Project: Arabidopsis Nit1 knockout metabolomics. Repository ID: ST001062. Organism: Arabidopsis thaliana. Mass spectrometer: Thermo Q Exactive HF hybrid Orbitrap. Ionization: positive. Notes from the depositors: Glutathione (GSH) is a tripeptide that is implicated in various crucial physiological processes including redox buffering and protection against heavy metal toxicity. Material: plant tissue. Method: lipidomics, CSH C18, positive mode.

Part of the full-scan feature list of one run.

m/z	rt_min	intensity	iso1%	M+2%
896.563	7.29	5.2e5	-	-
910.531	7.29	4.9e5	-	-
871.106	7.30	6.2e5	-	-
828.692	7.31	1.3e6	62	-
704.617	7.31	4.9e5	35	-
850.676	7.31	4.0e5	-	-
214.033	7.31	3.9e5	-	-
909.528	7.31	7.8e5	-	-
868.644	7.31	5.9e5	-	-
666.582	7.31	3.8e5	-	-
213.231	7.31	3.5e5	-	-
425.802	7.32	7.1e5	59	-
840.648	7.33	1.0e6	62	-
191.071	7.33	5.9e5	-	-
979.616	7.33	3.5e5	-	-
325.221	7.33	3.2e5	-	-
317.115	7.33	3.8e5	-	-
226.952	7.34	4.2e5	-	-
788.604	7.35	1.7e6	34	-
898.736	7.35	1.3e6	45	17
920.717	7.35	8.0e5	76	-
414.270	7.35	4.8e5	-	-
214.080	7.36	1.7e6	-	-
130.161	7.36	3.7e5	-	-
787.601	7.37	3.0e6	-	-
721.597	7.37	1.0e6	49	-
901.547	7.37	9.1e5	56	17
508.546	7.38	3.3e6	35	7
814.633	7.38	9.5e5	49	-
716.641	7.38	4.4e5	44	-
810.677	7.38	3.5e5	63	-
595.651	7.38	3.5e5	-	-
962.689	7.38	3.4e5	50	-
409.383	7.38	9.6e5	33	-
694.614	7.38	5.5e5	44	-
194.121	7.38	3.7e5	-	-
195.158	7.38	3.2e5	-	-
623.251	7.38	3.1e5	-	-
859.644	7.40	3.2e6	59	21
710.667	7.41	3.2e6	56	13
765.617	7.41	5.6e5	-	-
894.029	7.41	5.1e5	83	-
397.383	7.41	2.6e6	30	-
814.672	7.41	1.7e6	74	23
884.254	7.41	8.8e5	-	-
208.057	7.41	8.2e5	-	-
883.252	7.41	7.8e5	-	-
208.307	7.41	6.2e5	38	-
861.252	7.41	5.4e5	46	-
208.556	7.41	5.4e5	-	-
208.063	7.41	5.2e5	-	-
129.102	7.41	4.7e5	-	-
817.219	7.41	4.3e5	-	-
208.313	7.41	4.3e5	-	-
423.275	7.41	4.1e5	-	-
208.562	7.41	3.2e5	-	-
833.150	7.43	4.3e5	-	-
214.146	7.43	4.1e5	-	-
192.139	7.43	3.9e5	-	-
404.778	7.43	3.1e5	-	-
597.546	7.43	1.2e6	-	-
859.253	7.43	8.9e5	70	-
885.253	7.43	4.2e5	-	-
856.550	7.43	3.4e5	-	-
642.605	7.44	4.5e5	-	-
217.890	7.45	3.7e6	19	-
217.896	7.45	2.4e6	17	-
218.140	7.45	2.4e6	-	-
808.549	7.45	1.6e6	45	-
613.572	7.45	1.5e6	-	-
218.147	7.45	1.4e6	-	-
341.306	7.45	1.2e6	13	-
313.274	7.45	1.1e6	-	-
909.529	7.45	8.4e5	73	-
593.277	7.45	6.1e5	35	-
870.569	7.45	4.9e5	-	-
903.893	7.45	4.1e5	-	-
961.544	7.45	4.1e5	45	-
674.609	7.45	3.6e5	-	-
687.517	7.45	3.6e5	-	-
840.961	7.45	3.3e5	-	-
598.550	7.45	5.3e5	-	-
635.502	7.45	4.4e5	-	-
872.048	7.45	4.2e5	-	-
857.552	7.45	3.8e5	-	-
630.598	7.46	5.3e5	31	-
716.641	7.47	2.1e6	44	13
1000.758	7.47	1.3e6	63	27
573.489	7.47	8.3e5	48	-
784.660	7.47	2.8e6	48	20
1026.775	7.47	1.7e6	58	30
575.504	7.47	1.2e6	36	-
681.604	7.47	8.2e5	-	-
167.034	7.47	4.0e5	-	-
135.084	7.47	3.2e5	-	-
214.102	7.50	1.4e6	-	-
144.175	7.50	5.9e5	-	-
279.146	7.50	3.7e5	-	-
519.478	7.51	3.1e6	39	7
721.597	7.51	2.9e6	52	-
